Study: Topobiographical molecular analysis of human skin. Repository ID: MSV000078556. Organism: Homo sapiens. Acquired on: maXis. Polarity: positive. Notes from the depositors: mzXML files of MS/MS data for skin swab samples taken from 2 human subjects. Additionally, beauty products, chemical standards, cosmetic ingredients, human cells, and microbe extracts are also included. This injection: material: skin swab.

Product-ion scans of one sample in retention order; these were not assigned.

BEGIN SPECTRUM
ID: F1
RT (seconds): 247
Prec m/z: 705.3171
#m/e RelativeIntensity
251.079 999
273.065 863
145.019 286
107.050 172
520.169 172
229.044 152
365.133 149
163.030 130
255.054 127
291.075 107
429.180 104
575.576 104
610.385 104
631.446 104
274.069 101
176.115 97
366.145 97
299.087 94
552.159 94
105.075 91
185.008 91
331.842 91
537.189 91
573.322 91
179.088 88
209.078 88
353.130 88
485.538 88
END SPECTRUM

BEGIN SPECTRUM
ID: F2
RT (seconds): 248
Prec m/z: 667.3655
#m/e RelativeIntensity
433.206 999
217.106 833
649.306 709
155.070 604
173.081 453
434.212 265
389.180 231
111.045 229
650.312 220
323.167 199
261.133 160
605.278 105
561.252 102
218.109 90
235.122 86
651.320 82
477.230 76
562.265 73
101.061 70
543.255 70
435.212 69
345.154 68
127.074 66
337.104 66
174.085 59
353.222 59
390.187 57
177.088 55
END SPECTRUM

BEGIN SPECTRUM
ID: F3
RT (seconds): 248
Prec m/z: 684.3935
#m/e RelativeIntensity
433.205 999
155.070 697
649.304 626
353.229 531
173.081 508
217.107 369
434.211 342
451.216 274
111.043 265
650.298 253
323.167 240
667.312 238
261.132 222
561.253 162
389.179 153
477.231 139
562.249 137
354.231 135
668.311 135
235.115 122
651.309 110
174.086 100
353.132 95
539.271 95
127.074 87
354.154 85
135.084 81
351.217 79
END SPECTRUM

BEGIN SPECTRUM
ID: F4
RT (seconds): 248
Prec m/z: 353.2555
#m/e RelativeIntensity
351.215 999
289.108 635
300.101 429
133.100 401
315.206 364
187.170 317
234.142 280
317.214 280
155.073 271
145.017 261
273.188 261
275.167 261
234.121 252
205.027 243
241.094 243
245.083 243
322.114 243
347.132 243
101.061 233
172.093 233
267.091 233
267.149 233
292.144 233
271.106 224
350.873 224
273.068 215
290.122 215
308.181 215
END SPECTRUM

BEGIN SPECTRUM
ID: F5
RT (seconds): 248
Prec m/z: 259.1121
#m/e RelativeIntensity
163.076 999
119.084 729
208.197 603
170.054 562
139.077 520
166.053 520
205.073 520
236.078 520
105.037 479
118.096 479
138.098 479
234.124 479
147.985 458
160.994 458
188.151 437
191.061 437
217.082 437
213.129 416
240.141 416
257.281 416
153.091 396
211.177 396
164.084 312
END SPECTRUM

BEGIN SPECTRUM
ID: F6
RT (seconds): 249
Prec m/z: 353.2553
#m/e RelativeIntensity
351.214 999
175.113 281
335.223 212
351.174 205
241.149 198
191.089 185
95.050 178
107.086 178
141.089 171
184.079 171
184.133 171
273.194 171
98.065 164
239.116 164
247.114 164
289.102 164
318.245 164
322.109 164
125.059 157
125.096 157
163.075 157
198.083 157
242.117 157
324.709 157
336.228 157
133.100 151
143.106 151
161.095 151
END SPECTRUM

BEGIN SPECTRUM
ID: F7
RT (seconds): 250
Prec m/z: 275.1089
#m/e RelativeIntensity
163.114 999
173.096 999
191.105 957
153.130 853
273.182 853
164.117 749
214.121 687
209.110 562
257.204 562
173.132 541
182.125 541
161.133 520
153.019 479
175.148 458
199.047 458
202.060 458
213.132 458
121.062 437
121.099 437
133.102 437
146.099 437
221.154 437
235.062 437
257.102 437
259.201 437
99.046 416
120.088 416
123.043 416
END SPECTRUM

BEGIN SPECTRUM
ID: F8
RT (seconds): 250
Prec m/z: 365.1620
#m/e RelativeIntensity
167.069 999
204.080 999
123.041 963
212.082 963
363.198 963
326.255 927
197.077 892
223.086 892
262.123 892
305.249 892
109.029 856
319.207 856
329.228 856
267.126 821
293.069 821
345.209 821
217.083 785
249.142 785
251.109 785
284.155 785
347.055 785
151.085 749
170.025 749
179.109 749
265.148 749
311.234 749
324.021 749
104.071 713
END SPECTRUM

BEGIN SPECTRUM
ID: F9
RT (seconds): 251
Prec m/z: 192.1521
#m/e RelativeIntensity
119.049 999
105.034 802
91.055 368
123.044 327
135.115 303
148.065 246
100.078 213
98.102 188
117.068 188
119.088 180
171.033 180
111.046 172
161.057 172
141.985 164
167.988 164
113.965 156
147.113 156
151.966 156
166.097 156
120.053 147
END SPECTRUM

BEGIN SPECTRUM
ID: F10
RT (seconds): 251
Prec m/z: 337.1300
#m/e RelativeIntensity
335.219 999
335.181 477
313.052 248
226.107 238
168.102 229
190.056 220
243.101 220
113.967 211
134.987 211
151.117 211
197.133 211
203.155 211
223.163 211
234.005 211
247.142 211
145.103 202
305.173 202
311.061 202
105.035 192
174.086 183
255.285 183
257.240 183
307.142 183
312.051 183
165.092 174
191.121 174
233.148 174
295.029 174
END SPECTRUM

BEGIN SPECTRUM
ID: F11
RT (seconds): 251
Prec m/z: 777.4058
#m/e RelativeIntensity
544.244 999
257.102 829
473.189 829
349.872 659
101.059 638
211.105 638
357.128 616
410.135 616
265.167 595
290.335 595
433.237 595
333.176 574
423.257 574
480.278 574
701.379 574
349.203 552
375.226 552
457.541 552
496.487 552
717.622 552
145.025 531
184.068 531
507.728 531
116.059 510
181.051 510
255.155 510
519.162 510
646.560 510
END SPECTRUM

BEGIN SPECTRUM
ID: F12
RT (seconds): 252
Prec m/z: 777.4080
#m/e RelativeIntensity
199.112 999
433.322 974
473.200 874
434.216 849
109.069 824
651.163 774
663.209 749
135.077 724
503.440 724
644.045 724
358.444 699
511.296 699
204.092 674
214.152 674
417.257 674
659.869 674
716.844 674
299.094 649
299.121 649
418.659 649
471.542 649
474.221 649
672.752 649
125.096 624
218.110 624
231.143 624
310.178 624
313.837 624
END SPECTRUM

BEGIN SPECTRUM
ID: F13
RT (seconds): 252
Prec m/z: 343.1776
#m/e RelativeIntensity
163.075 999
105.034 487
267.154 146
106.033 133
291.193 123
164.080 120
341.148 97
215.031 94
323.188 94
326.237 88
187.059 84
218.148 84
246.105 84
289.184 84
341.173 81
141.090 78
233.115 78
261.148 78
132.053 75
177.132 75
184.103 75
189.108 75
201.159 75
214.146 75
245.199 75
278.230 75
329.203 75
149.095 71
END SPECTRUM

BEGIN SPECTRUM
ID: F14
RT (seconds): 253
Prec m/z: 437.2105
#m/e RelativeIntensity
377.156 999
435.270 229
317.129 132
247.133 121
208.071 118
257.113 113
235.131 108
236.138 100
295.161 100
226.086 94
378.165 94
319.232 92
91.055 78
142.077 78
181.046 78
322.116 78
419.188 78
165.093 75
130.053 73
263.047 73
400.245 73
125.096 70
149.056 70
175.109 70
233.073 70
262.129 70
211.087 67
222.148 67
END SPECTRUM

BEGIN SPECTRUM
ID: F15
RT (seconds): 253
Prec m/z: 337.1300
#m/e RelativeIntensity
335.183 999
141.094 934
230.080 902
234.103 902
331.085 870
205.127 838
155.082 806
217.077 806
194.082 773
247.133 773
263.138 773
297.127 773
171.101 741
195.100 741
209.099 741
235.004 741
261.138 741
292.225 741
303.161 741
239.051 709
145.049 677
172.033 677
189.134 677
191.014 677
233.164 677
253.190 677
265.167 677
153.167 644
END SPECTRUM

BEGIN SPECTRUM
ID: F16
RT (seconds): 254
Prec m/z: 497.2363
#m/e RelativeIntensity
259.094 999
261.109 902
260.093 329
262.110 182
463.301 131
213.074 125
437.174 102
332.294 97
459.308 94
408.228 82
491.656 79
91.057 77
495.302 77
202.125 74
439.190 74
463.232 74
173.085 71
213.033 71
241.118 71
244.722 71
495.232 71
181.121 68
234.958 68
245.230 68
301.074 68
377.235 68
147.120 65
239.171 65
END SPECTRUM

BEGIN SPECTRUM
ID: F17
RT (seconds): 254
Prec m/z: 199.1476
#m/e RelativeIntensity
125.097 999
107.086 464
97.100 254
135.080 223
153.092 123
126.099 110
109.100 97
111.078 69
197.119 69
98.109 67
117.068 67
137.102 67
155.107 67
193.125 67
125.063 64
106.035 61
122.035 61
152.086 61
91.051 59
107.105 59
183.090 59
143.120 56
171.138 56
182.969 56
135.121 54
136.083 54
157.017 54
179.069 54
END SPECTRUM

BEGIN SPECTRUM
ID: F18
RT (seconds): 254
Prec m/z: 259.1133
#m/e RelativeIntensity
164.077 999
142.101 500
163.044 435
139.108 419
176.091 419
217.145 419
175.090 371
135.082 354
211.133 354
129.073 338
143.080 338
171.098 338
180.143 338
257.106 338
225.145 322
227.054 322
95.087 306
125.101 306
175.140 306
232.093 306
END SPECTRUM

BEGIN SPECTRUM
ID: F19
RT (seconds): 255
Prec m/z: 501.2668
#m/e RelativeIntensity
261.111 999
498.201 173
262.113 165
467.257 136
313.158 101
499.201 90
144.071 84
193.086 84
462.685 81
163.069 78
432.312 78
234.121 75
263.110 75
411.126 75
189.085 72
207.105 72
235.105 72
285.155 72
333.169 72
334.687 72
225.158 69
230.119 69
251.159 69
383.175 69
243.117 66
267.159 66
275.065 66
293.144 66
END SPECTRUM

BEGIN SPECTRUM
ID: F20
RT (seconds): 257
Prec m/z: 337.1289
#m/e RelativeIntensity
335.218 999
108.056 375
174.821 375
335.181 362
155.092 337
95.050 325
163.077 312
258.100 300
304.691 287
320.244 287
170.067 275
220.070 275
161.135 262
163.112 262
231.839 262
105.067 250
135.078 250
201.171 250
283.160 250
305.170 250
334.208 250
185.120 237
197.010 237
219.103 237
281.176 237
292.171 237
317.214 237
323.009 237
END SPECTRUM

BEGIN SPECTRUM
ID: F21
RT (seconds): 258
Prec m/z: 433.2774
#m/e RelativeIntensity
415.230 999
227.126 801
245.138 359
397.222 278
416.241 255
398.226 215
189.108 174
246.146 148
228.128 124
135.082 111
171.100 101
417.241 101
367.185 97
125.093 87
397.279 87
123.076 84
265.112 84
201.168 80
255.047 80
383.160 80
431.245 80
101.097 77
110.064 77
160.991 77
247.114 77
265.190 77
379.839 77
394.186 77
END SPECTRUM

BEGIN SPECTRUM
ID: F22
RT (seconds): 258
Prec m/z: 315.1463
#m/e RelativeIntensity
149.059 999
105.033 246
150.064 220
290.881 66
171.030 59
205.093 57
209.122 57
214.137 55
151.114 50
233.076 50
237.106 50
256.220 50
297.254 50
157.100 48
147.113 46
163.072 46
261.042 46
272.259 46
275.115 46
311.065 46
175.121 44
137.063 42
214.059 42
228.100 42
235.205 42
308.161 42
315.144 40
END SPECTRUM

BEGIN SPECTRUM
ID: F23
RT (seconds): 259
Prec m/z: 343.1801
#m/e RelativeIntensity
163.076 999
105.034 413
164.078 215
307.184 122
253.908 82
270.716 79
244.085 76
167.107 74
217.118 74
263.151 74
150.099 71
282.231 71
289.183 71
124.990 68
137.093 68
154.091 68
341.157 68
165.079 65
237.149 65
106.041 62
238.228 62
257.036 62
94.978 59
153.088 59
171.103 59
195.159 59
265.141 59
274.185 59
END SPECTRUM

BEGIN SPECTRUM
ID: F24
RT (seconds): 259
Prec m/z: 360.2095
#m/e RelativeIntensity
163.075 999
105.034 411
164.079 136
106.038 101
262.110 86
209.122 73
298.073 73
153.096 59
177.092 57
250.124 57
147.091 55
227.143 55
121.062 53
208.978 53
175.029 51
277.180 51
338.185 51
345.208 51
133.104 48
142.075 48
261.235 48
323.223 48
325.246 48
344.197 48
210.054 46
245.108 46
341.157 46
197.027 44
END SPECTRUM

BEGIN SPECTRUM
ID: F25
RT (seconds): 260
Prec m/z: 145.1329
#m/e RelativeIntensity
103.074 999
109.103 613
117.091 551
118.096 315
99.079 189
75.088 181
85.063 181
99.954 181
115.930 181
116.074 173
116.973 165
127.108 165
140.831 157
115.073 149
119.081 149
128.115 142
END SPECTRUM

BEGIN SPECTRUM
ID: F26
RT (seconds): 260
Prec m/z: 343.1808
#m/e RelativeIntensity
163.075 999
105.034 795
164.079 207
307.192 155
211.132 135
265.183 131
106.039 128
153.083 122
201.074 122
327.180 118
305.218 115
323.218 108
155.104 95
163.034 95
165.090 95
173.121 95
341.006 89
199.067 85
185.079 82
230.098 82
244.094 82
253.170 82
275.111 82
281.166 82
281.209 82
120.058 79
208.097 79
221.097 79
END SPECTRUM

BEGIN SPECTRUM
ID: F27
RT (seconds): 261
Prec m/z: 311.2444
#m/e RelativeIntensity
293.211 999
219.088 217
163.112 178
275.198 178
107.047 166
247.202 162
277.214 154
309.126 150
133.062 138
309.203 138
139.113 126
240.103 122
309.167 118
193.123 115
295.231 115
97.100 111
153.121 111
273.187 111
99.080 107
212.016 107
249.106 107
153.088 103
210.132 103
228.119 103
208.114 99
213.143 99
227.182 99
237.173 99
END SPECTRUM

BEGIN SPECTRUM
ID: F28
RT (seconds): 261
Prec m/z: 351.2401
#m/e RelativeIntensity
349.197 999
211.131 366
185.114 307
110.107 267
125.061 267
216.155 267
101.063 257
271.149 257
99.077 247
221.119 247
212.073 237
277.216 237
123.040 228
178.136 228
241.094 228
335.197 228
111.079 218
190.103 218
193.120 218
295.183 218
313.225 218
147.113 208
169.119 208
189.099 208
193.086 208
251.135 208
329.650 208
128.072 198
END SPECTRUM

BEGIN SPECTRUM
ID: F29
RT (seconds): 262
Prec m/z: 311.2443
#m/e RelativeIntensity
293.210 999
275.202 383
155.108 297
139.110 220
177.129 201
265.098 167
257.188 155
191.105 152
137.092 148
229.074 145
195.136 127
276.207 127
273.186 124
295.223 114
153.088 111
145.102 108
277.216 108
99.087 102
149.136 102
181.120 102
289.269 102
151.114 93
91.057 90
294.215 90
212.088 87
99.046 84
111.044 80
117.068 80
END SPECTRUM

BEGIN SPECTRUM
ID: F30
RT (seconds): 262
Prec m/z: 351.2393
#m/e RelativeIntensity
349.199 999
265.151 283
150.138 272
268.040 272
195.095 242
203.102 242
222.107 242
273.192 242
293.140 242
149.131 232
157.097 232
159.120 232
197.127 222
263.157 222
315.206 222
149.092 212
157.117 212
223.169 202
125.101 192
183.058 192
237.164 192
275.118 192
295.081 192
296.228 192
311.043 192
334.302 192
349.258 192
297.223 172
END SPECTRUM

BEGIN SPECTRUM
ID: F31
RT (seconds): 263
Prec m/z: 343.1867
#m/e RelativeIntensity
163.076 999
105.033 366
291.192 176
293.215 125
164.080 104
167.108 93
223.092 91
168.094 77
153.091 72
119.086 69
141.039 69
172.043 69
311.223 69
343.191 67
121.104 64
249.181 64
311.201 64
198.019 61
201.077 61
232.121 59
307.193 59
329.196 59
107.019 56
207.108 56
229.119 56
235.093 56
125.096 53
135.115 53
END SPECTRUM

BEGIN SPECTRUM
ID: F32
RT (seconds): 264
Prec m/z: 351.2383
#m/e RelativeIntensity
349.203 999
349.167 728
153.093 677
330.131 542
256.115 491
151.080 423
183.099 423
183.066 406
238.108 406
256.147 406
171.100 389
291.161 389
89.001 372
156.075 372
227.092 372
237.127 372
317.090 372
121.062 355
156.122 355
201.126 355
216.050 355
261.084 355
335.211 355
130.066 322
166.975 322
187.154 322
249.106 322
229.074 288
END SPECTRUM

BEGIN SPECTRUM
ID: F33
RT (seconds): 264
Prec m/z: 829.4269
#m/e RelativeIntensity
377.072 999
243.050 541
395.083 287
255.231 224
251.038 141
557.132 141
378.076 135
135.032 97
379.067 91
127.036 89
99.008 87
293.047 81
261.064 77
359.063 77
521.114 69
133.075 59
801.234 59
825.974 59
149.100 57
119.088 55
813.908 55
205.996 54
539.116 54
558.143 54
586.566 54
151.077 52
523.130 52
624.044 52
END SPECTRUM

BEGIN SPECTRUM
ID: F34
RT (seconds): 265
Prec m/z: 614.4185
#m/e RelativeIntensity
255.231 999
163.059 235
273.242 206
256.233 168
325.116 138
274.239 78
257.236 69
127.038 67
219.205 67
238.228 65
151.080 58
128.022 55
450.711 53
107.070 51
210.141 51
416.035 51
515.815 51
367.208 49
431.288 48
232.126 46
163.143 44
164.102 44
220.220 44
347.183 44
363.146 44
145.049 42
239.131 42
267.120 42
END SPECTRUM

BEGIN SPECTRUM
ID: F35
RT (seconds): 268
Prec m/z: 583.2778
#m/e RelativeIntensity
124.081 999
232.133 816
133.085 647
189.109 633
265.160 619
221.139 591
365.135 478
296.935 450
526.236 450
283.177 422
366.140 422
165.102 408
363.139 408
191.785 394
131.069 380
581.362 380
145.104 366
146.095 366
217.104 366
229.140 366
102.067 352
281.153 352
329.199 352
464.196 352
119.049 338
121.064 338
160.989 338
261.113 338
END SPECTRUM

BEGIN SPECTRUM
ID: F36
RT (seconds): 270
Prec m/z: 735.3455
#m/e RelativeIntensity
337.105 999
133.065 866
400.253 866
733.383 843
108.097 688
81.931 666
212.140 644
261.148 644
391.211 644
237.137 622
435.244 622
505.320 622
573.198 622
133.084 599
444.284 599
525.215 599
490.537 577
698.314 577
167.112 555
168.115 555
177.090 555
177.112 555
197.021 555
225.223 555
233.051 555
454.298 555
135.087 533
143.089 533
END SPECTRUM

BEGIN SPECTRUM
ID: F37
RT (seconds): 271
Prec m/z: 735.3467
#m/e RelativeIntensity
535.320 999
714.322 896
133.083 820
407.241 820
434.316 768
471.961 768
418.224 743
481.586 743
293.205 717
326.113 717
350.236 717
520.310 717
565.815 717
97.968 692
218.999 692
561.253 692
190.172 666
304.916 666
467.235 666
689.315 666
699.366 666
193.120 640
280.057 640
359.669 640
499.278 640
567.320 640
571.315 640
657.339 640
END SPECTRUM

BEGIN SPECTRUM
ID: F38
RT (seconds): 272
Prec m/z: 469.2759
#m/e RelativeIntensity
261.110 999
233.081 356
262.112 301
420.676 203
117.072 175
165.053 175
195.131 175
291.152 175
118.021 168
314.098 168
109.069 161
178.006 161
334.102 161
441.121 161
449.245 161
209.153 154
215.139 154
239.094 154
337.193 154
434.254 154
183.103 147
363.294 147
393.164 147
146.104 140
197.052 140
277.074 140
313.193 140
404.089 140
END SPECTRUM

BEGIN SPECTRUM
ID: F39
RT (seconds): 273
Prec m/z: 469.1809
#m/e RelativeIntensity
261.110 999
467.265 430
348.171 325
149.068 314
377.815 314
195.084 302
131.091 290
234.158 279
355.214 279
261.184 267
209.148 256
423.703 256
139.072 244
233.082 244
293.168 244
413.804 244
166.089 232
179.043 232
197.010 232
239.088 232
251.125 232
269.191 232
306.174 232
349.154 232
379.234 232
147.118 221
223.124 221
228.085 221
END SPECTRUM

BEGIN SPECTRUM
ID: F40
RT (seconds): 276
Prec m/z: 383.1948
#m/e RelativeIntensity
323.148 999
317.210 726
381.233 681
200.039 590
363.082 590
125.099 545
217.148 545
318.146 545
326.140 545
345.198 545
381.092 545
173.096 522
193.136 522
205.121 522
250.161 522
256.112 522
275.167 522
324.078 522
103.057 500
164.150 500
184.052 500
201.137 500
209.107 500
278.230 500
327.231 500
347.963 500
138.070 477
165.094 477
END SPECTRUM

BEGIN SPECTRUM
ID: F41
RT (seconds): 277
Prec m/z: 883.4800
#m/e RelativeIntensity
155.070 999
217.108 813
865.406 586
433.206 572
649.305 478
173.080 413
866.417 325
111.045 295
561.263 278
650.305 271
323.167 264
434.213 240
777.354 220
539.265 196
605.275 186
562.275 156
156.074 152
451.219 135
477.227 135
452.228 132
199.094 129
778.352 129
261.128 122
324.172 119
97.071 115
147.082 108
218.112 108
668.325 105
END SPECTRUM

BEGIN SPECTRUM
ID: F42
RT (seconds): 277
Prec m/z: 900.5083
#m/e RelativeIntensity
155.070 999
217.107 561
433.211 288
173.080 266
649.301 249
865.402 191
127.075 158
111.044 156
777.349 143
817.342 123
477.225 117
434.210 114
261.137 112
601.252 110
866.403 110
389.187 106
323.171 92
650.301 86
689.302 86
671.283 81
360.106 77
540.273 75
561.246 75
883.422 75
867.388 73
543.249 70
755.360 70
667.314 68
END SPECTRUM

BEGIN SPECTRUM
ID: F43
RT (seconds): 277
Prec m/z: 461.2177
#m/e RelativeIntensity
111.043 999
251.079 943
361.115 902
217.104 832
173.078 790
358.666 624
459.241 610
239.090 596
444.201 555
291.072 541
345.150 513
155.067 472
459.294 472
199.141 402
129.064 374
227.062 360
389.663 360
459.696 360
105.029 347
210.155 347
239.033 347
261.113 347
311.198 347
347.166 347
348.193 347
145.097 333
223.101 333
309.184 333
END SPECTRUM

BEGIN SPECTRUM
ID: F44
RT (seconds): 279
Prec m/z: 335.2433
#m/e RelativeIntensity
150.064 999
149.061 824
106.037 659
317.207 525
316.283 505
333.201 350
105.057 330
134.093 278
151.073 278
185.109 278
228.103 278
137.070 268
207.137 268
235.099 268
247.195 268
318.696 268
329.820 268
303.172 257
137.130 247
191.105 247
255.073 247
317.172 247
105.033 237
144.002 237
319.136 237
143.108 226
157.122 226
229.107 226
END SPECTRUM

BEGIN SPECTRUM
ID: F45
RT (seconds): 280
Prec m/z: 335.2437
#m/e RelativeIntensity
149.060 999
150.063 551
324.150 448
223.086 384
200.165 372
135.080 359
219.215 346
177.132 333
244.085 333
173.109 320
234.097 320
296.041 320
333.182 320
198.019 307
295.135 307
93.066 295
106.038 295
122.033 295
155.115 295
189.000 295
238.154 295
317.211 295
318.224 295
187.061 282
219.142 282
231.137 269
225.131 256
315.234 256
END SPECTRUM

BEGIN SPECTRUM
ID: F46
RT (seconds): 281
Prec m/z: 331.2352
#m/e RelativeIntensity
149.060 999
171.101 382
189.111 202
105.036 96
279.194 96
125.096 95
135.117 77
190.120 70
313.202 67
279.227 66
153.092 59
143.106 53
297.206 53
97.104 47
150.062 41
185.110 38
243.142 34
261.187 34
259.218 32
96.018 30
151.113 30
135.079 29
197.010 28
302.145 28
315.690 27
123.083 26
129.075 26
133.102 26
END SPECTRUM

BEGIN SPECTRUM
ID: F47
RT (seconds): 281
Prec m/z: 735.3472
#m/e RelativeIntensity
434.200 999
543.267 972
733.386 891
244.086 837
691.304 837
101.050 783
464.792 756
124.078 729
131.087 702
220.079 675
321.200 675
478.006 675
693.302 675
159.951 648
174.084 648
185.049 648
224.091 648
362.851 648
445.224 648
292.205 621
380.242 621
387.159 621
423.220 621
541.220 621
672.304 621
97.100 594
109.065 594
339.199 594
END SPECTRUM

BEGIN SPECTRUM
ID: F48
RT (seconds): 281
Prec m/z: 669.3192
#m/e RelativeIntensity
353.192 999
117.068 720
221.146 638
154.074 589
141.071 557
609.254 540
667.367 540
225.044 524
146.095 508
162.119 475
485.228 475
227.142 458
243.089 458
326.180 458
460.225 458
543.141 458
622.237 458
354.176 442
512.912 442
166.092 409
179.085 409
347.214 409
387.183 409
115.076 393
147.079 393
217.118 393
237.128 393
245.152 393
END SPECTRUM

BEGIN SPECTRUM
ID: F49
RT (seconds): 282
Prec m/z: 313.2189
#m/e RelativeIntensity
149.059 999
105.034 317
171.100 218
155.106 169
233.191 153
311.221 127
279.194 122
295.221 117
125.096 104
292.062 88
239.073 75
284.175 73
106.071 70
111.117 67
223.095 67
293.213 67
111.078 65
162.045 65
193.092 62
263.122 62
119.084 60
150.063 60
176.107 60
177.013 60
202.108 60
103.053 57
280.207 57
284.108 57
END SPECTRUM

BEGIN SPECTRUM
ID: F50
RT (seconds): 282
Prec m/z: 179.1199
#m/e RelativeIntensity
123.044 999
161.094 768
166.195 245
118.080 205
163.142 205
124.048 179
123.118 172
122.057 159
163.107 159
109.065 152
138.040 146
107.088 139
109.098 139
127.010 139
156.050 139
156.067 139
166.059 139
115.095 132
129.021 132
165.076 132
177.094 132
105.032 126
115.006 126
119.088 126
173.048 112
162.097 86
END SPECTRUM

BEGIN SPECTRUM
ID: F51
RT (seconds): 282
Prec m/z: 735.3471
#m/e RelativeIntensity
412.745 999
220.080 930
223.077 930
268.164 930
289.144 930
406.246 930
614.795 930
107.051 896
203.119 896
359.209 896
537.295 896
719.388 896
153.091 861
333.016 861
399.184 861
578.753 861
217.045 827
302.183 827
328.154 827
385.737 827
451.269 827
691.307 827
133.099 792
185.030 792
285.202 792
443.254 792
483.775 792
505.303 792
END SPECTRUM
